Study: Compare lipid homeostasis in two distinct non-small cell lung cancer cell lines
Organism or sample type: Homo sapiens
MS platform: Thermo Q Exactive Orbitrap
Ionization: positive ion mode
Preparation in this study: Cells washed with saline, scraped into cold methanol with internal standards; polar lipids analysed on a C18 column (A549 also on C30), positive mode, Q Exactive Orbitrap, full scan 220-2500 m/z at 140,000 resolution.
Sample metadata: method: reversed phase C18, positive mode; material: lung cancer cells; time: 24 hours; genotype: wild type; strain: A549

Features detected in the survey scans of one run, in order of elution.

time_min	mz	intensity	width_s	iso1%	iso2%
11.27	765.512	5.8e5	7	-	-
11.28	783.515	1.5e6	7	-	-
11.28	857.579	8.7e5	8	-	-
11.28	777.579	8.5e5	6	-	-
11.28	823.524	4.7e5	9	66	-
11.29	660.582	3.4e6	6	46	36
11.29	854.567	3.0e6	5	61	31
11.29	657.570	2.9e6	6	-	-
11.29	940.587	2.1e6	5	40	52
11.29	819.604	1.1e6	13	78	-
11.29	813.580	1.1e6	15	81	-
11.29	939.582	1.0e6	6	-	-
11.29	772.546	1.0e6	4	-	-
11.29	688.579	9.9e5	4	-	-
11.29	664.595	9.8e5	5	-	-
11.29	785.513	9.5e5	9	62	-
11.29	776.577	9.4e5	8	-	-
11.29	670.616	9.2e5	6	49	82
11.29	665.597	8.5e5	10	-	-
11.29	876.550	7.1e5	5	-	-
11.29	776.542	6.9e5	14	45	-
11.29	822.614	6.5e5	4	-	-
11.29	520.507	5.9e5	3	-	-
11.29	944.600	5.4e5	5	-	-
11.29	948.611	4.6e5	3	-	-
11.31	666.601	1.2e6	5	-	-
11.31	793.552	8.9e5	9	-	-
11.31	938.580	8.5e5	6	-	-
11.31	919.604	7.4e5	9	-	-
11.31	502.292	6.1e5	4	-	-
11.31	700.573	5.3e5	5	-	-
11.32	795.602	2.8e6	6	38	40
11.32	805.547	2.7e6	16	-	-
11.32	753.605	2.2e6	5	-	-
11.32	787.575	1.9e6	6	-	-
11.32	998.288	1.0e6	5	82	86
11.32	385.345	6.8e5	5	-	-
11.32	824.578	6.5e5	24	75	-
11.32	820.561	6.1e5	6	-	-
11.32	467.409	4.3e5	6	-	-
